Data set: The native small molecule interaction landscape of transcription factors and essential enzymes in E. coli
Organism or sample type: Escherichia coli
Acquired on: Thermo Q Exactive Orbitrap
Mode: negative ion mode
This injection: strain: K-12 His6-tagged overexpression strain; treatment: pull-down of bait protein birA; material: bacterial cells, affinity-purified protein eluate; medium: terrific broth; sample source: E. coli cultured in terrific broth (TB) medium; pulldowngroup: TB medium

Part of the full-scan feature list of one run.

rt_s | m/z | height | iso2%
135 | 239.201 | 1.3e4 | -
135 | 160.948 | 1.2e4 | -
136 | 116.958 | 3.4e4 | -
136 | 280.880 | 2.9e4 | -
136 | 187.115 | 1.5e4 | -
136 | 191.070 | 1.4e4 | -
136 | 156.951 | 1.3e4 | -
138 | 192.925 | 2.0e4 | -
138 | 216.903 | 1.5e4 | -
138 | 126.091 | 1.2e4 | -
138 | 145.040 | 1.1e4 | -
139 | 281.878 | 3.1e4 | -
139 | 151.987 | 1.2e4 | -
139 | 166.983 | 9.4e3 | -
140 | 134.046 | 1.5e4 | -
140 | 144.029 | 1.2e4 | -
142 | 242.212 | 1.4e4 | -
142 | 180.066 | 1.3e4 | -
142 | 297.171 | 8.9e3 | -
143 | 141.029 | 1.4e4 | -
144 | 119.049 | 8.5e3 | -
145 | 134.023 | 1.3e4 | -
145 | 179.107 | 1.2e4 | -
145 | 282.947 | 1.2e4 | -
147 | 233.191 | 1.4e4 | -
147 | 356.000 | 1.2e4 | -
148 | 150.063 | 1.4e4 | -
148 | 186.084 | 1.1e4 | -
149 | 146.053 | 9.2e3 | -
151 | 134.046 | 1.8e4 | -
151 | 558.780 | 1.5e4 | -
151 | 1281.975 | 1.3e4 | -
152 | 149.096 | 1.5e4 | -
152 | 320.872 | 1.3e4 | -
152 | 149.079 | 1.3e4 | -
152 | 264.160 | 1.0e4 | -
152 | 236.173 | 9.3e3 | -
153 | 386.845 | 1.8e4 | -
154 | 321.870 | 1.8e4 | -
154 | 1381.970 | 1.4e4 | -
